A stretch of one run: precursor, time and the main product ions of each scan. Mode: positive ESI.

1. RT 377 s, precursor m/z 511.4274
strong (>30%): 511.426
medium (5-30%): 207.078 221.005 232.969 342.268 450.959 453.202 466.670 477.299 509.391

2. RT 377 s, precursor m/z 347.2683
strong (>30%): 217.101 235.203 251.212 257.189 271.049 293.128 297.288 300.209 303.695 347.271

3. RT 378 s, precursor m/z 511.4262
strong (>30%): 477.301 511.429
medium (5-30%): 123.112 183.150 215.126 256.038 279.999 281.183 289.223 309.953

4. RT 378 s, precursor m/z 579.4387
strong (>30%): 169.090 341.143 353.358 354.365
medium (5-30%): 231.059 249.071 267.079 293.208 355.361 507.381

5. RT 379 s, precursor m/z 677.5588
strong (>30%): 677.555
medium (5-30%): 184.127 269.191 337.198 339.296 385.290 506.252 591.947 609.372 662.215

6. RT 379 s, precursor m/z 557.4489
strong (>30%): 184.122 239.301 313.360
medium (5-30%): 104.135 125.161 177.066 191.057 289.231 315.365 357.959

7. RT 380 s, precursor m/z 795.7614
strong (>30%): 795.764
medium (5-30%): 106.133 159.151 227.241 359.134 381.326 457.139 552.987 604.674 634.358

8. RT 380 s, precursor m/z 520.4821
strong (>30%): 104.136 184.121 502.472
medium (5-30%): 95.025 99.010 263.312 283.176 293.279 309.211 406.303

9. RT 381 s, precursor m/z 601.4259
strong (>30%): 601.425
medium (5-30%): 215.202 283.192 302.231 325.198 327.287 363.349 429.272 456.160 501.605

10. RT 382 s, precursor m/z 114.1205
strong (>30%): 111.009 114.119
medium (5-30%): 45.696

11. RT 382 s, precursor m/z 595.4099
strong (>30%): 265.046 265.072 266.055 289.230 295.273 301.068 348.138 363.243 449.336 584.291

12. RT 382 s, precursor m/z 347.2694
strong (>30%): 126.089 131.034 135.158 168.079 246.174 266.721 267.258 285.814 327.218 347.272

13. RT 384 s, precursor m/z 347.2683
strong (>30%): 111.107 147.070 151.119 191.120 203.079 228.139 232.923 245.162 311.149 345.281

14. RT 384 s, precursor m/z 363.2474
strong (>30%): 136.960 149.088 165.033 172.111 181.109 270.951 317.234 335.238 353.263 354.261

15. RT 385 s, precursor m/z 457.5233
strong (>30%): 116.102 380.416 398.435 457.524
medium (5-30%): 158.123 182.984 312.158 326.092 347.274 399.437

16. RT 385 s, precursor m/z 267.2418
strong (>30%): 99.009
medium (5-30%): 95.946 133.097 136.969 153.090 154.983 157.016 157.059 184.084 240.188

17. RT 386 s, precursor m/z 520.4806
strong (>30%): 97.130 109.127 121.133 135.149 165.888 184.122 317.306 337.376 359.278 365.298

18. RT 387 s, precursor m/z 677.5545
strong (>30%): 677.560
medium (5-30%): 174.193 265.324 293.047 339.386 347.269 396.921 464.050 495.347 535.315

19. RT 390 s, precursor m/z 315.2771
strong (>30%): 136.974 153.066 156.130 157.064 173.141 182.158 187.160 188.154 249.236 252.989

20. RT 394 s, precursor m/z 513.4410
strong (>30%): 513.445
medium (5-30%): 169.009 197.174 241.043 267.030 307.230 334.393 399.356 410.301 478.508

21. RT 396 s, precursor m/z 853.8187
strong (>30%): 853.826
medium (5-30%): 73.106 175.184 361.678 372.988 585.567 601.419 610.837 773.866 809.234

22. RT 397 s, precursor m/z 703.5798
strong (>30%): 703.574
medium (5-30%): 131.114 269.158 277.271 309.207 315.278 319.309 578.082 602.444 618.402

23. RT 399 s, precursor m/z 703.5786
strong (>30%): 121.095 227.959 235.207 386.091 447.041 514.386 703.574
medium (5-30%): 248.944 385.200 509.378

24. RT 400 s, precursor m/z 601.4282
strong (>30%): 601.423
medium (5-30%): 121.096 147.116 233.255 262.327 270.211 329.245 341.132 347.314 503.756

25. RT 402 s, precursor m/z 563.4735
strong (>30%): 563.469
medium (5-30%): 190.142 227.013 240.194 266.188 315.275 316.279 451.289 467.332 561.512

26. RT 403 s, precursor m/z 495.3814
strong (>30%): 135.019 184.125 232.180 330.235 339.380 347.269 359.343 466.029 493.504 495.382

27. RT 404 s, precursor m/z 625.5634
strong (>30%): 625.560
medium (5-30%): 187.075 293.139 293.214 343.123 365.229 416.221 441.352 465.342 582.445

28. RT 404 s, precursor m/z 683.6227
strong (>30%): 683.617
medium (5-30%): 119.119 260.230 401.375 450.925 460.165 559.286 595.386 613.413 665.487

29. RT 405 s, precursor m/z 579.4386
strong (>30%): 353.361
medium (5-30%): 115.066 231.055 249.068 341.146 354.368 395.377 579.436
weak (<5%): 323.128 481.452

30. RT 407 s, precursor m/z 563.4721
strong (>30%): 293.253 563.470
medium (5-30%): 121.892 218.196 223.194 247.163 292.155 312.021 339.395 550.901

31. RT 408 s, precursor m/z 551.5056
strong (>30%): 551.505
medium (5-30%): 111.078 175.158 284.071 321.304 325.284 373.277 387.665
weak (<5%): 153.019 289.233

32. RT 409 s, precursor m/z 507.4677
strong (>30%): 507.466
medium (5-30%): 147.111 179.153 207.028 313.360 314.381 341.270 342.268 362.909 415.334

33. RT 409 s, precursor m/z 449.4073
strong (>30%): 151.188 251.201 265.027 279.159 349.276 359.327 387.250 447.369 447.409 449.404

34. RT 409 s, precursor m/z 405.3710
strong (>30%): 105.098 133.100 242.947 293.247 294.215 295.212 297.236 316.977 341.291 405.369

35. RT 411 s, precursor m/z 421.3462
strong (>30%): 419.389
medium (5-30%): 107.112 155.114 168.115 252.167 286.936 363.277 419.248 419.291 421.341

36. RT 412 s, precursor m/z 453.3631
strong (>30%): 105.098 113.030 169.069 169.141 185.182 206.088 209.214 239.251 430.311 451.303

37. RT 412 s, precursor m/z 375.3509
strong (>30%): 115.083 121.130 157.104 169.004 187.015 198.989 215.088 228.955 277.222 351.302

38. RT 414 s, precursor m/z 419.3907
strong (>30%): 419.392
medium (5-30%): 147.029 179.079 179.191 247.035 249.255 278.124 293.216 331.361 381.012

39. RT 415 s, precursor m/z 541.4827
strong (>30%): 541.481
medium (5-30%): 194.051 194.214 205.183 226.953 319.242 325.101 387.986 510.119 520.952

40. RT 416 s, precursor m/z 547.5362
strong (>30%): 95.108 163.146 309.221 332.271 334.768 410.725 419.284 454.941 491.404 547.529

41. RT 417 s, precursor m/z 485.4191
strong (>30%): 313.359
medium (5-30%): 156.055 172.116 299.337 314.360 315.361 424.303 435.451 449.387 485.416

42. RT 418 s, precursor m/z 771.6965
strong (>30%): 147.118 376.418 419.292 618.877 634.137 656.945 744.162 771.698
medium (5-30%): 115.108 322.265

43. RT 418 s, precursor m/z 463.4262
strong (>30%): 463.430
medium (5-30%): 107.109 111.105 171.117 188.119 313.356 350.966 351.346 382.357 460.466

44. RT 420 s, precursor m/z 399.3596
strong (>30%): 96.114 107.114 119.117 125.032 157.141 163.194 197.183 238.181 290.277 323.273

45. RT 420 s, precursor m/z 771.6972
strong (>30%): 771.697
medium (5-30%): 374.262 377.306 399.360 405.273 459.307 568.398 626.048 657.093 710.283

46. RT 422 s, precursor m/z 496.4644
strong (>30%): 104.133 111.078 322.262 359.433 368.187 455.272 465.312 486.417 494.447 496.467

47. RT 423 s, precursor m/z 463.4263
strong (>30%): 463.427
medium (5-30%): 223.182 283.310 301.219 337.263 339.384 341.270 361.950 401.375 460.530

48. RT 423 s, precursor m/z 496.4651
strong (>30%): 496.461
medium (5-30%): 161.181 183.188 231.159 269.217 276.245 383.348 435.401 494.356 494.439

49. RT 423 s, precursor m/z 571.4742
strong (>30%): 293.251 301.220
medium (5-30%): 121.098 133.121 279.234 291.307 294.256 302.226 319.248 352.257

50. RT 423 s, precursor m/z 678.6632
strong (>30%): 133.120 177.166 187.148 247.278 277.059 291.310 301.222 335.217 419.300 592.417

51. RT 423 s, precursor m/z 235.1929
strong (>30%): 76.936 107.077 108.082 127.117 133.102 173.144 186.158 203.192 217.004 217.214

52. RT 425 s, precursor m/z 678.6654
strong (>30%): 133.121 167.159 301.223 372.341 375.310 386.382 406.355 447.281 515.117 573.773

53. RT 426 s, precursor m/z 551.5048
strong (>30%): 551.505
weak (<5%): 156.072 188.113 243.109 261.185 279.227 279.723 349.268 372.347 473.464

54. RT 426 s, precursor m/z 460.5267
strong (>30%): 341.272 460.522
medium (5-30%): 111.074 121.104 165.099 213.131 230.158 241.937 290.959 444.024

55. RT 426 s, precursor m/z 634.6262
strong (>30%): 133.120 165.134 177.156 191.161 291.316 364.260 394.083 399.364 512.942 618.605

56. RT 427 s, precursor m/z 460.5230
strong (>30%): 460.525
medium (5-30%): 121.095 220.088 271.137 337.255 341.274 360.244 365.260 425.162 457.441

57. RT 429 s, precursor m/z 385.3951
strong (>30%): 385.393
medium (5-30%): 121.093 123.110 133.139 148.156 176.981 182.107 202.110 205.175 249.230

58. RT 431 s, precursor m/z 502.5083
strong (>30%): 121.099 125.026 147.138 166.134 179.169 241.167 247.270 317.306 445.436 502.503

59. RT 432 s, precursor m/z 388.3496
strong (>30%): 176.150 222.973 259.108 276.194 289.271 369.353 388.348
medium (5-30%): 139.111 149.119 166.169

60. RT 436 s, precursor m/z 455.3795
strong (>30%): 113.032 115.108 119.123 134.140 169.069 185.171 189.212 200.207 253.141 287.310

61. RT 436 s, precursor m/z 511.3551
strong (>30%): 149.132 150.990 207.028 343.294 485.307 493.329 494.369 497.350 508.471 508.684

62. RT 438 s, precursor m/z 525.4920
strong (>30%): 251.188 525.493
medium (5-30%): 157.154 162.141 186.174 360.989 407.247 423.251 522.728 523.446

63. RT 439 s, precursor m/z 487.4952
strong (>30%): 487.489
medium (5-30%): 113.029 169.068 223.149 226.956 273.289 317.193 341.058 360.441 456.398

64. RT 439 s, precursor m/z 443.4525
strong (>30%): 443.454
medium (5-30%): 165.131 180.165 181.167 233.142 244.044 252.161 260.259 342.125 385.024

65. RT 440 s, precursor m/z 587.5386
strong (>30%): 333.362 425.447
medium (5-30%): 157.149 263.268 311.325 334.379 340.327 426.444 459.431 467.082

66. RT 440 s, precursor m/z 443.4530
strong (>30%): 165.130 443.453
medium (5-30%): 119.112 129.098 157.136 158.196 185.103 282.145 344.936 374.335

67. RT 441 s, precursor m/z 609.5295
strong (>30%): 609.527
medium (5-30%): 276.265 293.255 327.240 331.302 332.957 333.366 437.351 448.355 467.267

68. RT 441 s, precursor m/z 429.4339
strong (>30%): 429.435
medium (5-30%): 91.077 157.136 177.137 231.110 238.181 315.277 331.249 333.313 359.131

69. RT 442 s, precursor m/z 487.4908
strong (>30%): 487.492
medium (5-30%): 169.134 179.129 187.164 280.246 291.312 362.177 377.339 445.141 445.388

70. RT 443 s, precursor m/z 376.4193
strong (>30%): 98.032 119.119 121.136 122.140 123.156 133.134 229.205 234.210 336.241 337.005

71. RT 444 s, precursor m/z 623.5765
strong (>30%): 297.316 349.271 350.271
medium (5-30%): 123.072 219.209 295.236 298.322 329.295 350.985 621.590

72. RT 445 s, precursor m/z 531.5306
strong (>30%): 137.093 147.131 247.166 531.529
medium (5-30%): 193.134 279.047 293.214 357.341 426.714 471.558

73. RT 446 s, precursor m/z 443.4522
strong (>30%): 443.454
medium (5-30%): 125.092 132.141 167.146 293.143 299.123 315.239 341.334 381.385 397.949

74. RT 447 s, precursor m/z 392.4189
strong (>30%): 149.066 262.249 390.404
medium (5-30%): 107.112 113.095 121.095 123.117 276.265 282.349 290.175

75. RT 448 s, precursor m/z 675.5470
strong (>30%): 349.271
medium (5-30%): 137.095 297.264 305.290 330.369 350.270 353.300 388.346 390.393 551.911

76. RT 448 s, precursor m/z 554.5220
strong (>30%): 554.521
medium (5-30%): 157.141 157.998 175.183 227.007 273.210 389.350 402.345 468.973 551.507

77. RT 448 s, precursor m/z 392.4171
strong (>30%): 262.248 390.403
medium (5-30%): 142.998 149.061 154.978 187.197 191.194 231.943 256.930 262.289

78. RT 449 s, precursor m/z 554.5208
strong (>30%): 554.523
medium (5-30%): 184.108 188.212 265.199 278.293 280.966 305.307 440.274 447.411 551.464

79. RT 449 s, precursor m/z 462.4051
strong (>30%): 155.082 181.167 208.191 226.208 262.245 266.217 293.034 343.286 401.376 462.400

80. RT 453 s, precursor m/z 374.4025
strong (>30%): 121.098 155.149 159.156 185.149 200.061 201.132 231.150 264.190 317.285 331.289

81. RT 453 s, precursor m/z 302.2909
strong (>30%): 109.136 117.102 119.115 133.137 161.197 165.158 190.218 195.181 209.203 217.145

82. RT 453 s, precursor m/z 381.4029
strong (>30%): 123.107 128.109 163.199 167.185 175.127 185.182 194.175 212.205 287.322 362.378

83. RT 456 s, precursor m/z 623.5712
strong (>30%): 166.144 620.592 623.572
medium (5-30%): 182.123 235.195 277.225 306.288 523.618 545.369 574.370

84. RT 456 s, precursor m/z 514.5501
strong (>30%): 161.103 277.248 290.244 342.354 343.351 398.428 453.331 481.369 512.983 514.554

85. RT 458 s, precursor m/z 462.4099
strong (>30%): 97.092 109.129 151.153 191.156 193.140 199.147 237.232 273.193 343.288 361.310

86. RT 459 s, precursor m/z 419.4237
strong (>30%): 111.105 141.168 191.123 193.128 273.252 293.221 321.222 401.405 417.373 417.414

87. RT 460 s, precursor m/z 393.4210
strong (>30%): 95.058 107.116 123.154 179.113 233.169 262.250 273.219 275.250 276.268 299.047

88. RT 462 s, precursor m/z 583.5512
strong (>30%): 302.290 303.296 583.550
medium (5-30%): 236.846 301.217 310.262 313.295 388.349 406.456 581.490

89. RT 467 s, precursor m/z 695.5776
strong (>30%): 695.582
medium (5-30%): 139.111 199.186 353.338 365.252 386.819 491.395 555.883 572.520 693.635

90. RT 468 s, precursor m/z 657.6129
strong (>30%): 267.195 323.271 433.305
medium (5-30%): 268.199 324.272 374.400 415.283 416.293 443.429 471.364

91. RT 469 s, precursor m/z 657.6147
strong (>30%): 267.192 323.269
medium (5-30%): 305.251 323.314 324.274 374.404 415.286 433.301 471.360 527.440

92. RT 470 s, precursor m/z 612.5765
strong (>30%): 109.134 229.208 276.347 307.237 311.199 319.295 341.205 361.367 374.402 612.569

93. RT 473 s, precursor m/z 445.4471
strong (>30%): 443.401 445.442
medium (5-30%): 91.073 171.182 199.127 253.103 263.157 295.920 313.362 336.347

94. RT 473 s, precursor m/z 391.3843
strong (>30%): 101.051 109.132 134.936 149.061 238.178 277.281 315.137 317.225 389.356 389.421

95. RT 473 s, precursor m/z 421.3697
strong (>30%): 119.121 133.139 138.143 153.094 212.861 309.214 312.309 318.144 419.384 421.367

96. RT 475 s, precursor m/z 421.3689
strong (>30%): 94.090 125.092 133.136 153.096 172.116 174.185 212.138 294.265 419.382 421.368

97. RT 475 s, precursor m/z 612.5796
strong (>30%): 612.582
medium (5-30%): 157.144 184.122 244.265 333.367 517.465 523.427 547.542 609.437 609.578

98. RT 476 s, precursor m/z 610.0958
strong (>30%): 133.118 177.158 179.151 186.174 195.203 215.193 387.387 485.505 607.400 607.539

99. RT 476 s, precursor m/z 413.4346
strong (>30%): 413.435
medium (5-30%): 135.040 151.113 153.097 171.112 206.251 211.191 283.199 284.067 388.371

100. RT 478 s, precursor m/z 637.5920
strong (>30%): 637.597
medium (5-30%): 123.081 123.150 141.126 253.205 254.210 359.248 408.348 547.393 635.563

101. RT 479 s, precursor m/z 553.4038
strong (>30%): 553.407
medium (5-30%): 163.120 204.093 241.185 323.291 339.215 447.508 507.515 550.404 551.507

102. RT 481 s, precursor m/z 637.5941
strong (>30%): 123.114 150.130 221.212 221.861 227.020 325.351 352.425 368.271 581.400 637.596

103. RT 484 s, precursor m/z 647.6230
strong (>30%): 335.309 336.314
medium (5-30%): 235.232 251.084 277.218 283.350 333.328 333.364 337.311 645.605

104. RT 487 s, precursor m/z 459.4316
strong (>30%): 177.177 306.692 335.745 349.260 373.321 401.404 425.026 457.402 457.453 459.430

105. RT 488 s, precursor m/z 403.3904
strong (>30%): 109.109 127.144 153.095 171.181 203.195 219.235 333.241 337.297 355.315 403.389

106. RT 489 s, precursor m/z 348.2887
strong (>30%): 219.229 335.244
medium (5-30%): 126.005 143.052 209.180 226.183 250.164 255.965 287.061 292.254

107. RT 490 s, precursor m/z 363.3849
strong (>30%): 121.130 123.111 179.188
medium (5-30%): 92.075 109.096 147.156 205.182 261.217 297.271 361.371

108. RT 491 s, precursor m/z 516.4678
strong (>30%): 99.993 154.104 213.128 248.193 303.254 369.105 429.484 456.425 514.932 516.462

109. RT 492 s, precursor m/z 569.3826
strong (>30%): 569.384
medium (5-30%): 182.136 227.017 235.210 268.030 280.215 445.855 455.081 542.987 567.473

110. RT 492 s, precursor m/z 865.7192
strong (>30%): 553.404 554.409
medium (5-30%): 357.003 376.425 467.384 553.578 554.510 555.408 569.373 725.595

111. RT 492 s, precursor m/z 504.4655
strong (>30%): 193.142 197.133 235.191 392.313 444.429 504.463
medium (5-30%): 151.109 253.208 307.156 443.487

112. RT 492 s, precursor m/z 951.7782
strong (>30%): 421.366 553.403 569.372
medium (5-30%): 330.738 426.336 554.409 555.409 637.593 638.596 643.441

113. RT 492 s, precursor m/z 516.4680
strong (>30%): 121.137 168.038 202.177 213.133 248.194 249.207 267.220 344.270 456.434 516.463

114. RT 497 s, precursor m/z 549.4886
strong (>30%): 190.172 235.194 237.171 263.193 287.250 355.177 437.330 489.517 547.460 547.508

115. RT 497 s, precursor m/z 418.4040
strong (>30%): 123.150 136.106 153.094 184.111 212.214 245.826 249.164 291.282 361.367 418.402

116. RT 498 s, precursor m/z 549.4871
strong (>30%): 130.111 258.215 289.007 304.232 332.300 377.283 437.334 546.526 547.836 549.483

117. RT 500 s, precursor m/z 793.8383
strong (>30%): 206.203 221.231 250.244 266.241 362.392 408.344
medium (5-30%): 406.398 407.319 407.419 408.418

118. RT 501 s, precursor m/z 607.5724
strong (>30%): 605.566 607.574
medium (5-30%): 123.112 125.128 213.108 221.170 496.431 522.537 547.474 604.565

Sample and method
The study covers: Acropora, Porites
Mass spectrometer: maXis
Transect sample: E
Setting: Malden island
Extract: 70% methanol
Method: maXis qTOF positive mode
Material: coral or algae tissue disc
Dataset: Southern Line Islands Coral Interactions metabolome
MassIVE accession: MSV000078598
